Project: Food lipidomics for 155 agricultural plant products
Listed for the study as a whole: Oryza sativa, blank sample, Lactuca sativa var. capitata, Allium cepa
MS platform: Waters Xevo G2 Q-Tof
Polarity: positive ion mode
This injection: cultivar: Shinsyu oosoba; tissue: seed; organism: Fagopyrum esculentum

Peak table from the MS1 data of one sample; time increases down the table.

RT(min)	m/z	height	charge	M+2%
2.97	271.1579	7.0e2	-	-
2.97	151.0942	6.7e2	-	-
2.98	255.1565	1.2e3	-	-
2.98	262.1628	1.1e3	-	-
2.98	629.3994	8.5e2	-	-
2.98	215.1309	6.6e2	-	-
2.98	245.1436	1.1e3	-	-
2.98	199.1729	8.3e2	-	-
2.98	237.1472	7.1e2	-	-
2.98	299.2645	6.5e2	-	-
2.99	170.1292	1.8e3	-	-
2.99	418.3264	9.9e2	-	-
2.99	392.2823	9.5e2	-	-
2.99	590.4039	9.3e2	-	-
2.99	141.0889	8.2e2	-	-
2.99	262.1666	7.9e2	-	-
2.99	338.3423	7.8e2	-	-
2.99	173.0816	7.1e2	-	-
2.99	220.1527	7.0e2	-	-
2.99	113.0607	6.7e2	-	-
2.99	213.1505	1.1e3	-	-
2.99	237.1515	8.9e2	-	-
2.99	230.1452	7.7e2	-	-
2.99	318.1944	7.4e2	-	-
2.99	193.1239	8.4e2	-	-
2.99	276.1446	7.9e2	-	-
3.00	209.1162	1.1e3	-	-
3.00	244.1549	8.5e2	-	-
3.00	227.1656	7.3e2	-	-
3.00	199.0985	9.3e2	-	-
3.00	629.4095	8.1e2	-	-
3.00	225.1466	6.3e2	-	-
3.01	229.1442	1.3e3	-	-
3.01	139.0760	1.0e3	-	-
3.01	288.1807	8.5e2	-	-
3.01	419.3088	8.4e2	-	-
3.01	153.0923	8.4e2	-	-
3.01	257.2108	7.8e2	-	-
3.01	229.1080	7.1e2	-	-
3.01	253.1794	7.3e2	-	-
3.01	377.2676	7.2e2	-	-
3.01	283.1504	6.7e2	-	-
3.02	167.1073	1.1e3	-	-
3.02	284.2980	9.8e2	-	-
3.02	151.0993	7.0e2	-	-
3.02	253.1444	8.8e2	-	-
3.03	630.3941	9.2e2	-	-
3.03	590.4137	8.5e2	-	-
3.03	255.1942	7.7e2	-	-
3.03	246.1712	7.5e2	-	-
3.03	255.1193	7.2e2	-	-
3.03	393.2910	6.2e2	-	-
3.03	171.1030	1.1e3	-	-
3.03	227.2033	8.5e2	-	-
3.03	185.0818	8.3e2	-	-
3.03	213.1483	8.3e2	-	-
3.03	251.1681	7.3e2	-	-
3.03	197.1148	6.4e2	-	-
3.03	151.0971	6.0e2	-	-
3.03	239.1305	1.6e3	-	-
3.03	155.1069	1.4e3	-	-
3.03	225.1128	9.0e2	-	-
3.03	205.0832	7.6e2	-	-
3.03	269.1760	6.9e2	-	-
3.04	197.1179	9.1e2	-	-
3.04	645.3745	8.4e2	-	-
3.04	257.1427	7.9e2	-	-
3.04	271.1531	7.8e2	-	-
3.04	346.3107	1.5e3	-	-
3.04	245.1386	1.1e3	-	-
3.04	311.2959	9.9e2	-	-
3.04	187.0965	9.5e2	-	-
3.04	244.1491	6.0e2	-	-
3.05	225.1507	1.1e3	-	-
3.05	103.1094	1.0e3	-	-
3.05	201.1100	1.0e3	-	-
3.05	129.1057	7.3e2	-	-
3.05	101.0594	6.6e2	-	-
3.05	371.3159	6.4e2	-	-
3.05	193.1430	8.7e2	-	-
3.05	241.1432	8.4e2	-	-
3.05	269.1385	7.6e2	-	-
3.06	262.1626	7.0e2	-	-
3.06	742.4989	6.8e2	-	-
3.06	139.0433	1.3e3	-	-
3.06	381.2971	1.2e3	-	-
3.06	441.3713	1.2e3	-	-
3.06	255.1241	8.1e2	-	-
3.06	195.1017	8.0e2	-	-
3.06	248.1521	6.2e2	-	-
3.07	171.1503	1.1e3	-	-
3.07	201.1030	8.1e2	-	-
3.07	892.5536	7.9e2	-	-
3.07	209.1183	6.8e2	-	-
3.07	127.0767	6.3e2	-	-
3.07	243.1255	6.3e2	-	-
3.07	181.0853	1.1e3	-	-
3.07	396.2305	7.9e2	-	-
3.07	251.1868	1.2e3	-	-
3.07	274.1656	8.6e2	-	-
3.07	875.5254	7.5e2	-	-
3.07	302.1966	7.4e2	-	-
3.07	129.1018	7.2e2	-	-
3.07	155.0709	6.5e2	-	-
3.08	193.1459	1.2e3	-	-
3.08	257.1381	6.0e2	-	-
3.09	139.0496	1.2e3	-	-
3.09	603.4633	9.7e2	-	-
3.09	244.1573	8.3e2	-	-
3.10	228.1368	7.9e2	-	-
3.10	402.3625	7.5e2	-	-
3.11	385.3303	1.5e3	-	-
3.11	241.1436	1.0e3	-	-
3.11	205.0888	8.1e2	-	-
3.12	225.1107	9.5e2	-	-
3.12	201.1138	8.8e2	-	-
3.12	187.1318	7.1e2	-	-
3.14	246.1703	8.3e2	-	-
3.14	153.0939	7.2e2	-	-
3.14	269.2479	7.0e2	-	-
3.14	170.0886	6.9e2	-	-
3.14	253.1398	1.1e3	-	-
3.14	288.1811	7.0e2	-	-
3.15	261.1500	1.4e3	-	-
3.15	280.1628	1.1e3	-	-
3.15	262.1679	9.9e2	-	-
3.15	336.3254	7.1e2	-	-
3.16	169.1242	8.6e2	-	-
3.17	285.1695	8.5e2	-	-
3.17	391.2002	6.7e2	-	-
3.18	814.5515	1.2e3	-	-
3.18	255.1603	9.9e2	-	-
3.18	274.1624	6.8e2	-	-
3.19	803.5471	1.5e3	-	-
3.20	170.1306	1.7e3	-	-
3.20	209.0811	1.2e3	-	-
3.20	397.2895	7.1e2	-	-
3.22	171.1480	1.3e3	-	-
3.22	851.5331	1.1e3	-	-
3.22	800.6114	9.7e2	-	-
3.22	524.3938	9.2e2	-	-
3.22	262.1580	6.5e2	-	-
3.22	464.3737	6.1e2	1	-
3.23	478.3521	1.1e3	-	-
3.23	199.1328	7.4e2	-	-
3.23	437.3390	7.1e2	-	-
3.25	388.3428	9.4e2	-	-
3.25	223.1336	8.4e2	-	-
3.25	151.1005	8.0e2	-	-
3.25	987.6781	7.3e2	-	-
3.25	259.1853	7.3e2	-	-
3.25	239.1258	7.2e2	-	-
3.25	269.2437	6.6e2	-	-
3.25	121.1231	1.3e3	-	-
3.25	195.1352	7.7e2	-	-
3.26	337.3166	8.5e2	-	-
3.26	193.1477	7.8e2	-	-
3.27	613.3852	1.2e3	-	-
3.27	251.1845	1.2e3	-	-
3.27	396.3656	1.1e3	-	-
3.27	384.3414	6.0e2	-	-
3.28	311.1835	1.0e3	-	-
3.28	129.1024	8.8e2	-	-
3.28	195.1195	7.0e2	-	-
3.28	217.1106	6.5e2	-	-
3.28	179.1036	6.5e2	-	-
3.29	280.1654	1.1e3	-	-
3.29	269.1366	6.2e2	-	-
3.30	182.1909	8.1e2	-	-
3.30	244.1521	7.5e2	-	-
3.30	139.1092	6.6e2	-	-
3.30	479.3539	6.5e2	-	-
3.30	304.1775	6.5e2	-	-
3.31	209.1167	9.0e2	-	-
3.31	139.0452	8.6e2	-	-
3.31	288.1824	7.6e2	-	-
3.32	205.0855	1.0e3	-	-
3.32	218.1364	7.1e2	-	-
3.34	141.0922	8.4e2	-	-
3.34	279.0915	6.5e2	-	-
3.35	171.1524	1.1e3	-	-
3.35	497.4036	7.9e2	-	-
3.35	207.1635	6.4e2	-	-
3.35	155.0989	6.4e2	-	-
3.35	601.3869	1.2e3	1	-
3.35	244.1556	7.8e2	-	-
3.36	816.5664	1.3e3	-	-
3.36	790.5522	8.1e2	-	-
3.36	253.1799	8.1e2	-	-
3.36	193.1437	7.7e2	-	-
3.36	1147.8399	6.7e2	-	-
3.36	243.1213	6.0e2	-	-
3.37	261.1495	1.1e3	-	-
3.37	618.4741	1.0e3	-	-
3.37	429.2467	9.8e2	-	-
3.37	167.1007	9.0e2	-	-
3.37	269.2481	7.3e2	-	-
3.37	111.0819	6.4e2	-	-
3.39	816.5745	1.8e3	-	-
3.39	213.1504	8.3e2	-	-
